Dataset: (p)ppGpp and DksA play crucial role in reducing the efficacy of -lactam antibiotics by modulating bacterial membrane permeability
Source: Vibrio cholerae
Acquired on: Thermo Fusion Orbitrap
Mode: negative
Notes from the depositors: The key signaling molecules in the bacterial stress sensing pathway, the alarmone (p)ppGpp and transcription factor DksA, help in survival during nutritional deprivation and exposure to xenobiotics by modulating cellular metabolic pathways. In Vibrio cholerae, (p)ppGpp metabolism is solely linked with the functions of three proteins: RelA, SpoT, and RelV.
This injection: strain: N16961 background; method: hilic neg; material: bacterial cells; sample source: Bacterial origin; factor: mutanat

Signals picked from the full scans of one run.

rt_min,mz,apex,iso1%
6.31,363.048,6.9e3,-
6.31,80.963,6.1e3,-
6.34,390.901,5.2e4,-
6.34,526.833,4.9e4,-
6.34,199.001,4.8e4,-
6.34,214.892,4.2e4,-
6.34,554.307,4.0e4,64
6.34,421.076,2.9e4,-
6.34,174.947,2.8e4,-
6.34,196.951,2.7e4,-
6.34,180.088,2.7e4,-
6.34,412.883,2.7e4,-
6.34,229.023,2.2e4,-
6.34,158.925,2.2e4,-
6.34,180.931,2.1e4,-
6.34,688.886,2.0e4,-
6.34,726.842,1.9e4,-
6.34,266.071,1.8e4,-
6.34,624.810,1.8e4,-
6.34,554.123,1.7e4,-
6.34,282.963,1.5e4,-
6.34,178.940,1.4e4,-
6.34,230.991,1.3e4,-
6.34,654.985,1.0e4,-
6.34,258.183,8.9e3,-
6.34,617.030,8.7e3,-
6.34,537.063,8.7e3,-
6.34,178.884,8.6e3,-
6.34,612.891,8.4e3,-
6.34,786.863,8.2e3,-
6.34,214.996,7.8e3,-
6.34,409.146,6.8e3,-
6.34,254.913,6.7e3,-
6.37,507.979,4.5e4,-
6.37,216.928,4.3e4,-
6.37,545.936,3.2e4,-
6.37,643.913,2.7e4,-
6.37,410.003,2.3e4,-
6.37,605.957,2.2e4,-
6.37,670.032,2.1e4,-
6.37,741.890,2.0e4,-
6.37,385.066,1.7e4,-
6.37,476.958,1.7e4,-
6.37,378.981,1.5e4,-
6.37,234.901,1.4e4,-
6.37,197.895,1.3e4,-
6.37,805.966,1.1e4,-
6.37,574.935,1.1e4,-
6.37,140.012,1.1e4,-
6.37,296.052,1.1e4,-
6.37,215.046,1.0e4,-
6.37,152.996,9.2e3,-
6.37,824.819,8.7e3,-
6.37,386.062,8.3e3,-
6.37,557.008,7.4e3,-
6.37,135.031,6.6e3,-
6.37,198.017,5.9e3,-
6.37,96.980,5.4e3,-
6.40,447.959,4.8e4,-
6.40,187.109,2.6e4,-
6.40,662.767,2.5e4,-
6.40,174.088,2.1e4,-
6.40,628.865,2.1e4,-
6.40,198.918,1.9e4,-
6.40,485.915,1.9e4,-
6.40,583.891,1.6e4,-
6.40,681.868,1.6e4,-
6.40,779.846,1.5e4,-
6.40,431.985,1.5e4,-
6.40,334.008,1.4e4,-
6.40,531.242,1.3e4,-
6.40,131.082,1.3e4,-
6.40,646.792,9.3e3,-
6.40,287.981,8.2e3,-
6.40,342.984,7.9e3,-
6.40,710.868,7.9e3,-
6.40,194.900,6.2e3,-
6.40,312.172,5.0e3,-
6.43,564.789,5.1e4,-
6.43,558.182,3.2e4,-
6.43,548.815,1.9e4,-
6.43,252.039,1.7e4,-
6.43,530.888,1.6e4,-
6.43,798.699,1.0e4,-
6.43,373.209,9.5e3,-
6.43,764.798,9.4e3,-
6.43,164.957,8.9e3,-
6.43,782.725,8.1e3,-
6.43,566.787,7.6e3,-
6.43,514.914,7.5e3,-
6.43,862.775,7.0e3,-
6.43,380.061,5.8e3,-
6.46,314.906,4.2e4,-
6.46,439.097,3.5e4,-
6.46,487.145,2.5e4,-
6.46,700.722,2.4e4,-
6.46,289.116,2.1e4,-
6.46,684.748,1.8e4,-
6.46,498.161,1.5e4,-
6.46,332.878,1.3e4,-
6.46,836.655,1.1e4,-
6.46,525.101,1.1e4,-
6.46,820.682,8.0e3,-
6.46,270.003,7.8e3,-
6.46,473.218,7.2e3,-
6.46,702.721,6.2e3,-
6.46,151.040,5.1e3,-
6.46,155.010,5.0e3,-
6.49,504.768,4.1e4,-
6.49,602.745,3.5e4,-
6.49,352.861,3.4e4,-
6.49,488.794,2.8e4,-
6.49,450.838,2.6e4,-
6.49,586.772,2.5e4,-
6.49,624.727,2.1e4,-
6.49,640.701,2.1e4,-
6.49,738.678,1.9e4,-
6.49,312.869,1.5e4,-
6.49,722.705,1.5e4,-
6.49,523.245,1.5e4,-
6.49,760.660,1.3e4,-
6.49,106.041,1.2e4,-
6.49,776.634,1.2e4,-
6.49,350.825,1.0e4,-
6.49,580.699,9.9e3,-
6.49,468.810,9.4e3,-
6.49,390.817,8.7e3,-
6.49,604.744,7.1e3,-
6.49,666.821,6.3e3,-
6.49,213.186,6.2e3,-
6.49,334.851,6.2e3,-
6.49,281.979,6.0e3,-
6.49,380.889,5.5e3,-
6.49,716.632,5.2e3,-
6.52,306.835,4.2e4,-
6.52,178.072,2.8e4,-
6.52,154.928,2.6e4,-
6.52,442.768,2.6e4,-
6.52,426.794,2.2e4,77
6.52,318.131,2.0e4,-
6.52,260.162,1.5e4,-
6.52,406.791,1.5e4,-
6.52,444.765,1.5e4,-
6.52,526.751,1.3e4,-
6.52,542.724,1.1e4,-
6.52,156.925,1.1e4,-
6.52,714.634,9.6e3,-
6.52,472.820,8.5e3,-
6.52,228.028,8.4e3,-
6.52,99.009,7.9e3,-
6.52,135.895,7.1e3,-
6.52,282.252,7.0e3,-
6.52,356.159,6.8e3,-
6.52,600.683,6.7e3,-
6.52,125.035,6.5e3,-
6.52,110.036,6.3e3,-
6.52,678.657,5.5e3,-
6.52,183.103,5.3e3,-
6.55,165.019,4.7e4,-
6.55,214.156,2.6e4,-
6.55,578.701,1.7e4,-
6.55,268.879,1.1e4,-
6.55,698.660,8.2e3,-
6.55,662.683,8.1e3,-
6.55,482.722,7.9e3,-
6.55,420.721,7.6e3,-
6.55,506.766,7.4e3,-
6.55,215.010,7.3e3,-
6.55,242.985,7.2e3,-
6.55,135.031,7.1e3,-
6.55,636.660,6.3e3,-
6.55,700.658,6.1e3,-
6.55,448.776,5.9e3,-
6.55,616.657,5.8e3,-
6.55,602.680,5.5e3,-
6.55,108.022,5.5e3,-
6.55,135.971,5.4e3,-
6.55,173.118,5.1e3,-
6.58,172.899,2.3e4,-
6.58,308.833,2.0e4,-
6.58,288.157,1.7e4,-
6.58,562.727,1.5e4,-
6.58,406.810,1.2e4,-
6.58,464.750,1.2e4,-
6.58,480.724,1.2e4,-
6.58,91.030,9.6e3,-
6.58,516.701,8.7e3,-
6.58,466.747,7.0e3,-
6.58,92.025,6.3e3,-
6.61,143.071,3.5e4,-
6.61,276.950,1.1e4,-
6.61,266.817,9.3e3,-
6.61,524.772,7.5e3,-
6.61,279.233,7.3e3,-
6.61,158.082,7.0e3,-
6.61,244.835,6.2e3,-
6.61,241.181,6.0e3,-
6.61,80.917,5.6e3,-
6.61,404.747,5.3e3,-
6.61,87.045,5.2e3,-
